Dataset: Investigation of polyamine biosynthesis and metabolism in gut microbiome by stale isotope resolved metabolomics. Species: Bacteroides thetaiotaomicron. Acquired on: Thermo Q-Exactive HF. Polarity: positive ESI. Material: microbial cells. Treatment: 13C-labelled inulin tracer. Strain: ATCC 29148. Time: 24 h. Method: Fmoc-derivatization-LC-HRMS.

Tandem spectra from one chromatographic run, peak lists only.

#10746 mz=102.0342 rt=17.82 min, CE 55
pk 97.0081 100, pk 78.9977 34, pk 60.9873 13

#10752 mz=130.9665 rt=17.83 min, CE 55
pk 97.0081 100, pk 78.9977 28, pk 120.0239 24, pk 60.9873 8, pk 71.9300 5, pk 107.9510 5, pk 89.9405 4

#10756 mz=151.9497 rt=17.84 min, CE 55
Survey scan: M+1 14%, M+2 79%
pk 107.9603 100, pk 105.0037 28, pk 100.0248 26, pk 128.0195 15, pk 86.9933 12, pk 97.0081 12, pk 84.9444 11, pk 100.9392 10
pk 68.9527 6, pk 70.9426 5, pk 118.0351 5, pk 106.0044 5, pk 123.0406 5, pk 134.0395 4

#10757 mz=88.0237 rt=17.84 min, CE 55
pk 70.0659 100, pk 88.0223 84, pk 67.9525 60

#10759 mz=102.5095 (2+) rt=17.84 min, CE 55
pk 97.0081 100, pk 78.9977 39, pk 120.0239 18, pk 60.9873 14

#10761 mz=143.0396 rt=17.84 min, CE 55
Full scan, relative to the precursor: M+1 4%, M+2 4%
pk 120.0238 100, pk 97.0081 88, pk 138.0342 42, pk 78.9977 34, pk 60.9873 16, pk 72.9378 15, pk 102.0135 14, pk 84.9604 11
pk 80.9982 11, pk 143.0396 9, pk 95.9255 8, pk 65.9095 8, pk 66.0153 7

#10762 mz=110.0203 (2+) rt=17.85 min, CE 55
pk 68.9528 100, pk 105.0038 43, pk 100.0249 24, pk 86.9934 17, pk 107.4763 15, pk 68.4532 14, pk 116.4816 8, pk 128.0195 8
pk 67.0551 7, pk 118.0352 7, pk 67.9525 6, pk 68.9830 6, pk 154.9077 6, pk 123.0140 5

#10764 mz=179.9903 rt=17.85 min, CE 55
pk 174.9851 100, pk 178.0778 67, pk 153.0700 27, pk 152.0622 12, pk 156.9745 10

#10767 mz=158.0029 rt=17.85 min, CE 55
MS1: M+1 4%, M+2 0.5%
pk 97.0081 100, pk 125.0028 55, pk 106.9924 41, pk 78.9977 40, pk 120.0239 6

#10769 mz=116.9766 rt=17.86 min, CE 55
pk 97.0081 100, pk 58.0659 38, pk 59.0738 36, pk 74.9382 18, pk 78.9978 17, pk 70.0659 16, pk 92.9487 11, pk 76.9337 6
pk 88.0399 6, pk 70.0294 5, pk 94.9441 4

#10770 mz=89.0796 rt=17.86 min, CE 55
pk 68.9528 100, pk 89.0796 79, pk 87.0046 72, pk 72.9379 34, pk 67.9525 17, pk 72.0451 9, pk 86.0070 9, pk 60.9585 7
pk 55.9352 6, pk 70.9426 5, pk 70.0658 4, pk 77.9995 4

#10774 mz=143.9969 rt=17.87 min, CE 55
pk 97.0082 100, pk 120.0241 94, pk 121.9665 58, pk 62.9299 47, pk 84.9604 46, pk 78.9979 44, pk 138.0345 40, pk 122.0198 28

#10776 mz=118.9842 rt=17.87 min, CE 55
pk 97.0082 100, pk 58.0660 98, pk 59.0738 97, pk 91.0548 52, pk 68.9528 23, pk 78.9977 23, pk 102.0135 6, pk 76.9337 5
pk 60.9874 5

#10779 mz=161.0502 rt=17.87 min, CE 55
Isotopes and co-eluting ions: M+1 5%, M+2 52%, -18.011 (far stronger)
pk 138.0343 100, pk 161.0503 14, pk 97.0081 10, pk 120.0239 9, pk 114.9712 4

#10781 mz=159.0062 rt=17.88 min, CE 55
pk 97.0080 100, pk 125.0027 48, pk 106.9923 31, pk 78.9977 26, pk 120.0238 11, pk 130.0081 6, pk 148.0185 5, pk 55.9352 5

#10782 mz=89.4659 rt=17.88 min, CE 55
pk 68.9528 100, pk 87.0046 59, pk 72.9379 30, pk 56.9656 13, pk 72.0451 7, pk 67.9524 6, pk 60.9585 5, pk 55.9352 5

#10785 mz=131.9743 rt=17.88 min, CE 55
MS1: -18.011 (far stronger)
pk 97.0081 100, pk 122.0196 51, pk 99.0038 43, pk 78.9977 24, pk 71.9300 22, pk 120.0239 18, pk 107.9509 16, pk 125.9613 15
pk 90.9037 13, pk 104.9082 13, pk 72.9378 8, pk 89.9404 7, pk 121.0272 4, pk 90.9483 4

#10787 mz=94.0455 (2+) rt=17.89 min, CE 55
pk 148.9689 100, pk 91.0017 68, pk 130.9584 61, pk 121.9581 41, pk 104.9083 37, pk 91.4819 35, pk 150.9659 31, pk 67.0550 30
pk 171.9847 21, pk 99.5367 21, pk 90.5315 17, pk 102.5096 17, pk 132.9551 16, pk 102.0393 15

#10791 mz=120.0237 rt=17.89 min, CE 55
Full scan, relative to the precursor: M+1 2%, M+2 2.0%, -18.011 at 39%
pk 97.0081 100, pk 120.0238 60, pk 78.9977 43, pk 91.0547 31, pk 51.9096 21

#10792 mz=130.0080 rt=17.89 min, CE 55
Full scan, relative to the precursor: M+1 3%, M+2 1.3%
pk 97.0081 100, pk 78.9977 29, pk 120.0239 22, pk 60.9873 8

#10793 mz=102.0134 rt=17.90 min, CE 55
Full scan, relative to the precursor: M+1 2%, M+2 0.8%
pk 97.0081 100, pk 78.9977 35, pk 60.9873 14

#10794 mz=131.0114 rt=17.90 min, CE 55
pk 97.0081 100, pk 120.0239 24, pk 78.9977 22, pk 71.9300 5, pk 60.9872 4

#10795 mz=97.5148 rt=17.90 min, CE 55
pk 56.9656 100, pk 68.9528 56, pk 55.9352 51, pk 87.0047 36, pk 72.9378 35, pk 56.9431 15, pk 78.9978 13, pk 67.9525 12
pk 90.9482 12, pk 58.9598 7, pk 50.0360 7, pk 59.0062 7, pk 61.0907 6, pk 66.9548 6

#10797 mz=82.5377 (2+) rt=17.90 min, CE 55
pk 71.0298 100, pk 56.9656 37, pk 82.5377 27, pk 80.0351 26, pk 100.0248 21, pk 67.5106 10, pk 72.0285 8, pk 71.5298 7
pk 55.0550 6, pk 118.0352 6, pk 59.5219 5, pk 76.5159 5, pk 94.0456 4, pk 148.9688 4

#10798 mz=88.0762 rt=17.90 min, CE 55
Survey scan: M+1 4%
pk 88.0763 100, pk 67.9525 1, pk 80.9917 1

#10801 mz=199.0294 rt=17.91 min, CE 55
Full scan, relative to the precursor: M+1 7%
pk 174.9850 100, pk 125.0027 19, pk 97.0081 15, pk 175.9844 11, pk 156.9745 10, pk 106.9924 8, pk 176.0136 8, pk 176.9818 7
pk 74.0972 4

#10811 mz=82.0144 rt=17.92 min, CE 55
pk 56.9656 100, pk 71.0299 91, pk 80.0350 28, pk 79.0550 13, pk 62.0247 7, pk 82.0144 4, pk 55.0551 4

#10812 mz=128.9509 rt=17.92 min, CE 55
pk 97.0081 100, pk 120.0239 28, pk 78.9977 21

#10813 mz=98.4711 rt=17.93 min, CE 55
pk 68.9529 100, pk 56.9656 67, pk 72.9379 31, pk 87.0046 28, pk 56.9431 18, pk 90.9483 10, pk 81.0706 7, pk 70.0660 5
pk 96.0100 5

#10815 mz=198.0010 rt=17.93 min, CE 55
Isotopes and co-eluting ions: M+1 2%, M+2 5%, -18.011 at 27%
pk 174.9851 100, pk 156.9746 11, pk 198.0011 11, pk 153.0703 6

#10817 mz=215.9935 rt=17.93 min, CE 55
pk 192.9777 100, pk 198.0014 27, pk 176.9457 24, pk 164.9826 23, pk 155.9002 22, pk 194.9563 22, pk 215.9938 22, pk 178.0660 19
pk 97.0082 18, pk 210.9878 14, pk 84.9605 13, pk 204.9412 13, pk 188.0499 10, pk 162.0707 10

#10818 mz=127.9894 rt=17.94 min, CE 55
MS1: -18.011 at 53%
pk 55.9353 100, pk 118.0353 98, pk 124.0187 51, pk 76.9493 36, pk 85.0511 35, pk 67.9884 34, pk 120.0245 31, pk 125.0403 30
pk 86.9564 27

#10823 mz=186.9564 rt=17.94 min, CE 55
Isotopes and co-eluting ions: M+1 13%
pk 88.0222 100, pk 55.9353 98, pk 90.9482 72, pk 178.0654 65, pk 113.9642 45, pk 160.0553 41, pk 97.0081 40, pk 83.0862 40
pk 176.9816 28, pk 72.9379 27, pk 136.9534 24, pk 84.9603 22, pk 122.9618 21, pk 131.9746 21

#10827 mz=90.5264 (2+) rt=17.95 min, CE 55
pk 113.9640 100, pk 68.9528 85, pk 87.0047 37, pk 131.9745 30, pk 72.9379 26, pk 56.9656 21, pk 96.0100 9, pk 115.9644 8
pk 108.9587 7, pk 154.9906 7, pk 98.5126 6, pk 71.9301 6, pk 114.9642 5, pk 65.0394 5

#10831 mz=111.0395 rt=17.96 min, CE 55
pk 70.9426 100, pk 68.9529 77, pk 105.0037 63, pk 88.9529 61, pk 100.0248 30, pk 106.0046 26, pk 86.9934 19, pk 68.9979 15
pk 55.0551 12, pk 101.0256 11, pk 69.0708 10, pk 60.8959 9, pk 68.0503 9, pk 107.0015 9

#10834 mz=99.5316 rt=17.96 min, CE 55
pk 58.0296 100, pk 69.0343 58, pk 82.0658 17, pk 68.9528 14, pk 71.0499 8, pk 70.0658 4, pk 72.0816 4, pk 93.0584 4

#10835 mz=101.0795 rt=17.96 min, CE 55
pk 97.0081 100, pk 78.9977 33, pk 60.9873 13, pk 101.0796 12, pk 58.0296 8, pk 69.0343 4

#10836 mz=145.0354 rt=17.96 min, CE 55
pk 121.9665 100, pk 62.9299 72, pk 122.0196 38, pk 97.0082 28, pk 84.9603 18, pk 103.9561 12, pk 120.0240 7, pk 78.9978 5
pk 102.9707 5, pk 140.0300 5, pk 145.0355 5, pk 121.0082 5

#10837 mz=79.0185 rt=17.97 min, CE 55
pk 56.9656 100, pk 76.5158 26, pk 67.5106 21, pk 60.9872 20, pk 72.9379 13, pk 58.5054 6, pk 79.0186 5, pk 60.0452 4

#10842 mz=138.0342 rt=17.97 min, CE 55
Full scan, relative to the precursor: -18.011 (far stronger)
pk 114.9714 100, pk 115.9702 79, pk 128.9511 75, pk 93.0704 66, pk 138.0342 54, pk 55.9351 48, pk 69.0344 47, pk 70.9855 44
pk 70.9881 43, pk 96.9607 43, pk 68.0968 42, pk 95.0861 42, pk 73.9529 41, pk 58.0866 33

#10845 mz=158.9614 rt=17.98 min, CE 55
pk 97.0081 100, pk 125.0028 51, pk 106.9924 40, pk 78.9977 38, pk 120.0239 6

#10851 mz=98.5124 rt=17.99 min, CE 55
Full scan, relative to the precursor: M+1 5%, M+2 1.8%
pk 68.9529 100, pk 56.9656 99, pk 72.9379 30, pk 87.0047 29, pk 56.9431 16, pk 90.9484 13, pk 70.0659 6, pk 67.9526 6
pk 55.9352 6, pk 81.0706 5, pk 96.0099 4

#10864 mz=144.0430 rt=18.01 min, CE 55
pk 97.0081 100, pk 120.0239 81, pk 121.9665 65, pk 84.9603 50, pk 138.0342 38, pk 62.9299 38, pk 78.9977 30, pk 122.0195 19
pk 139.0183 15, pk 102.9708 12, pk 60.9873 11, pk 103.9561 8, pk 121.0079 7, pk 121.0270 6

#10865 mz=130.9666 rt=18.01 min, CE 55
pk 97.0081 100, pk 78.9977 26, pk 120.0239 20, pk 60.9873 8, pk 71.9301 4

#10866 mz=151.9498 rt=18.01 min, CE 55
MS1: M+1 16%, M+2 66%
pk 107.9603 100, pk 105.0037 30, pk 100.0248 26, pk 128.0196 22, pk 97.0082 16, pk 86.9933 12, pk 84.9446 10, pk 100.9394 7
pk 118.0353 7, pk 70.9426 6, pk 146.9442 5, pk 68.9529 5, pk 108.9613 5, pk 123.0407 5

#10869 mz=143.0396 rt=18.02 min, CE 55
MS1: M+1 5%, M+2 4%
pk 120.0239 100, pk 97.0083 74, pk 78.9977 37, pk 138.0342 27, pk 84.9602 14, pk 139.0244 9, pk 58.0419 8

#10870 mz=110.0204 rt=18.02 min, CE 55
pk 68.9529 100, pk 105.0038 60, pk 100.0249 22, pk 86.9934 21, pk 67.0550 11, pk 67.9525 9, pk 68.9829 7, pk 106.9765 5
pk 67.9357 5

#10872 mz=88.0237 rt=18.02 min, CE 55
pk 67.9525 100, pk 88.0221 85, pk 70.0659 60, pk 56.0503 56

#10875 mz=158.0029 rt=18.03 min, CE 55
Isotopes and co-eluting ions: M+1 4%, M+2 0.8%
pk 97.0081 100, pk 125.0028 55, pk 106.9924 39, pk 78.9977 34, pk 120.0239 7, pk 130.0081 5

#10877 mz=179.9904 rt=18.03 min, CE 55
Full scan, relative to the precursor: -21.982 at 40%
pk 174.9851 100, pk 178.0779 78, pk 153.0700 27, pk 152.0622 12, pk 156.9745 9

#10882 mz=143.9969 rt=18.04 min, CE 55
pk 97.0082 100, pk 120.0239 67, pk 84.9604 57, pk 62.9298 41, pk 121.9664 39, pk 138.0345 37, pk 78.9978 28, pk 60.9635 19
pk 122.0194 18, pk 80.9130 18, pk 77.9776 17, pk 97.1365 17, pk 58.0214 16, pk 101.8963 15

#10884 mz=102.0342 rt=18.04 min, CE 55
pk 97.0081 100, pk 78.9977 31, pk 60.9873 12

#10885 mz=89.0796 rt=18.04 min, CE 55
pk 68.9528 100, pk 89.0796 55, pk 87.0047 40, pk 72.9379 24, pk 67.9525 19, pk 72.0451 8, pk 60.9585 8, pk 70.0659 5
pk 86.0069 4

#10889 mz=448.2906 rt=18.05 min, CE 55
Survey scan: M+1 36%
pk 207.9347 100, pk 371.9161 44, pk 304.8728 42, pk 375.3098 41, pk 68.9025 40, pk 427.0900 39, pk 296.9515 36, pk 100.9094 36
pk 155.9910 34

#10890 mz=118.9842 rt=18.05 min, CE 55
pk 58.0660 100, pk 59.0738 93, pk 97.0081 87, pk 91.0548 54, pk 78.9977 20, pk 68.9528 19, pk 102.0135 7, pk 60.9873 5
pk 76.9336 5

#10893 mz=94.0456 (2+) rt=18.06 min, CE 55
pk 148.9689 100, pk 91.0016 69, pk 130.9584 47, pk 91.4819 44, pk 121.9580 42, pk 100.4870 34, pk 67.0550 33, pk 90.5314 26
pk 92.0001 25, pk 104.9082 24, pk 82.4767 22, pk 91.0549 20, pk 132.9553 17, pk 102.5095 16

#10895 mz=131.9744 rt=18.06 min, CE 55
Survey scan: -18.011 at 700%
pk 97.0081 100, pk 122.0195 47, pk 99.0037 35, pk 71.9300 21, pk 78.9977 18, pk 107.9509 15, pk 104.9083 15, pk 120.0238 14
pk 125.9612 13, pk 90.9038 11, pk 72.9378 7, pk 89.9404 7

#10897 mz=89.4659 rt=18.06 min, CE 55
pk 68.9528 100, pk 87.0046 44, pk 72.9379 25, pk 56.9656 9, pk 67.9524 9, pk 72.0450 7, pk 77.9995 5, pk 60.9585 5
pk 55.9352 5, pk 71.9300 5

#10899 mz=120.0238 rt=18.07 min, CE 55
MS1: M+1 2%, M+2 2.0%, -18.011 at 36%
pk 97.0082 100, pk 120.0240 62, pk 78.9977 31, pk 80.9449 18, pk 60.0034 17, pk 106.8817 17

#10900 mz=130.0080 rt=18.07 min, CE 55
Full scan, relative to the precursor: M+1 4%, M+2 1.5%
pk 97.0081 100, pk 78.9977 30, pk 120.0239 25, pk 60.9873 9

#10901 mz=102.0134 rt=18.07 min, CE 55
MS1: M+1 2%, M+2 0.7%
pk 97.0081 100, pk 78.9977 32, pk 60.9873 13

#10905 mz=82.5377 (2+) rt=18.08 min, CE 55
pk 71.0299 100, pk 56.9656 28, pk 80.0351 26, pk 82.5378 24, pk 100.0249 18, pk 72.0286 11, pk 67.5107 8, pk 71.5303 6
pk 118.0353 6, pk 76.5159 5, pk 55.0551 5, pk 62.0247 5, pk 56.0503 4

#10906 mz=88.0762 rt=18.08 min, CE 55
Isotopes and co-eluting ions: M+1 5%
pk 88.0763 100, pk 67.9524 1, pk 70.0658 1, pk 60.9586 1, pk 80.9025 1, pk 61.0131 1, pk 65.9586 1

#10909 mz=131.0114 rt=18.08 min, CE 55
pk 97.0081 100, pk 120.0238 27, pk 78.9977 21, pk 71.9300 5

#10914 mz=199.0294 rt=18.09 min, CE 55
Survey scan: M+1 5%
pk 174.9850 100, pk 97.0081 15, pk 125.0028 12, pk 175.9846 10, pk 156.9745 9, pk 176.0136 7, pk 106.9925 6, pk 176.9816 5

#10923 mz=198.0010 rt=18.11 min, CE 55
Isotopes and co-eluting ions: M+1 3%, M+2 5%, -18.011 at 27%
pk 174.9851 100, pk 198.0010 11, pk 156.9745 10, pk 153.0704 5

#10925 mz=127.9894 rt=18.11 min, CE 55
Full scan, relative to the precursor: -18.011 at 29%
pk 118.0353 100, pk 55.9351 84, pk 84.9603 63, pk 63.0700 43, pk 124.9784 42, pk 70.0127 40, pk 93.9518 39, pk 54.0448 36
pk 68.0249 36

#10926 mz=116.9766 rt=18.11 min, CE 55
pk 97.0082 100, pk 59.0738 43, pk 58.0660 33, pk 70.0659 20, pk 78.9977 18, pk 74.9383 12, pk 88.0400 9, pk 92.9486 7
pk 70.0295 6, pk 76.9337 5

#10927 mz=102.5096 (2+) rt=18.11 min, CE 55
pk 97.0081 100, pk 78.9977 34, pk 120.0239 16, pk 60.9873 11

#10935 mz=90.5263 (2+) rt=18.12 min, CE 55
pk 113.9640 100, pk 68.9528 75, pk 72.9378 34, pk 87.0046 32, pk 131.9743 30, pk 56.9656 29, pk 115.9644 13, pk 98.5126 13
pk 71.9300 11, pk 154.9903 9, pk 96.0099 6, pk 65.0393 5, pk 88.0049 5, pk 114.9674 5

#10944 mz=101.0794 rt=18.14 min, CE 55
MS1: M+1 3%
pk 97.0081 100, pk 78.9977 34, pk 101.0796 14, pk 60.9873 12, pk 58.0296 8

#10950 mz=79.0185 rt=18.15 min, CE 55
pk 56.9656 100, pk 76.5159 20, pk 67.5107 14, pk 60.9873 13, pk 72.9378 9, pk 58.5054 7, pk 79.0186 4

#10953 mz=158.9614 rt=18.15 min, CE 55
pk 97.0081 100, pk 125.0028 54, pk 78.9977 40, pk 106.9924 37, pk 120.0239 8, pk 55.9352 5

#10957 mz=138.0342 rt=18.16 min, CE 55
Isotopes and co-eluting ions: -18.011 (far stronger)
pk 114.9713 100, pk 115.9704 68, pk 81.0706 56, pk 55.9352 50, pk 138.0339 36, pk 60.9351 36, pk 106.1252 35, pk 95.0490 35
pk 58.0690 33

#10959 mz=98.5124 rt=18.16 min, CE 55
pk 56.9656 100, pk 68.9528 74, pk 87.0046 27, pk 72.9378 24, pk 56.9431 15, pk 90.9484 12, pk 81.0706 7, pk 55.9352 4

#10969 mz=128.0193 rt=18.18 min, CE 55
pk 55.9352 100, pk 118.0350 86, pk 124.0187 81, pk 60.9039 52, pk 84.9601 41, pk 60.9019 41

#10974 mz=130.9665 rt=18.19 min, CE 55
pk 97.0081 100, pk 78.9977 26, pk 120.0239 24, pk 60.9873 8, pk 71.9300 4

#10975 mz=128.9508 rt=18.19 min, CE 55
pk 97.0081 100, pk 120.0239 27, pk 78.9977 19

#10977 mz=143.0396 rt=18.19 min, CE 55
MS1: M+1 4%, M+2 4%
pk 120.0238 100, pk 97.0081 87, pk 138.0343 45, pk 78.9978 43, pk 83.8835 13, pk 56.9354 11

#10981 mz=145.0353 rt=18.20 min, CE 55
pk 121.9664 100, pk 62.9298 68, pk 122.0195 35, pk 97.0081 27, pk 84.9603 18, pk 103.9562 11, pk 78.9978 7, pk 145.0354 6
pk 120.0239 6

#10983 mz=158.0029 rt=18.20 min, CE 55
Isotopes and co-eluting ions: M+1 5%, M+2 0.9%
pk 97.0081 100, pk 125.0027 55, pk 106.9923 41, pk 78.9977 41, pk 120.0239 7

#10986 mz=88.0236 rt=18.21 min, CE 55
pk 70.0659 100, pk 88.0221 95, pk 72.0452 77, pk 71.0135 75, pk 66.9524 72

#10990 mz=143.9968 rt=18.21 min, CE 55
pk 97.0082 100, pk 120.0239 69, pk 62.9299 39, pk 78.9978 38, pk 121.9666 26, pk 138.0342 23, pk 84.9603 20, pk 60.9671 17
pk 60.9574 16, pk 75.9696 15

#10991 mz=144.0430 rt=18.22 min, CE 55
pk 97.0082 100, pk 120.0239 62, pk 121.9665 52, pk 84.9604 40, pk 62.9299 37, pk 78.9977 27, pk 138.0344 27, pk 122.0194 17
pk 139.0182 9, pk 60.9874 9, pk 102.0136 7, pk 103.9561 7, pk 121.0081 6, pk 102.9709 6

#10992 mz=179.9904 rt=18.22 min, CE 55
pk 174.9850 100, pk 178.0778 74, pk 153.0700 26, pk 152.0622 10, pk 156.9745 9

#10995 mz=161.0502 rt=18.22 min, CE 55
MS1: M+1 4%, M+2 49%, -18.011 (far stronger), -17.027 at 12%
pk 138.0343 100, pk 97.0081 15, pk 161.0503 13, pk 120.0239 9, pk 114.9712 5

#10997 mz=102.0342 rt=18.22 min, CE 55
pk 97.0080 100, pk 78.9977 31, pk 60.9872 10

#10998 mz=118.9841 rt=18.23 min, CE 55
pk 58.0659 100, pk 59.0738 77, pk 97.0081 69, pk 91.0548 47, pk 78.9977 18, pk 68.9528 15, pk 102.0135 5

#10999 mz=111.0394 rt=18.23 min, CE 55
pk 70.9425 100, pk 105.0038 70, pk 68.9528 49, pk 88.9530 36, pk 106.0045 33, pk 86.9932 24, pk 100.0249 23, pk 101.0255 20
pk 68.9978 14, pk 55.0551 13, pk 87.9942 12, pk 94.0292 10, pk 60.9665 9, pk 80.9792 8

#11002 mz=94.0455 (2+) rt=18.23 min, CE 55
pk 148.9689 100, pk 91.0016 56, pk 121.9581 50, pk 130.9582 47, pk 90.5313 34, pk 104.9083 31, pk 91.4820 28, pk 150.9657 27
pk 67.0549 23, pk 82.4767 23, pk 102.5095 20, pk 111.9949 18, pk 99.5367 18, pk 132.9551 17

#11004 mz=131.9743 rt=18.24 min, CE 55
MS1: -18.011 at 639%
pk 97.0081 100, pk 122.0196 41, pk 99.0037 34, pk 71.9301 23, pk 78.9977 21, pk 125.9612 19, pk 107.9508 17, pk 120.0238 16
pk 90.9038 13, pk 104.9084 10, pk 89.9405 8, pk 72.9379 8, pk 121.0273 4
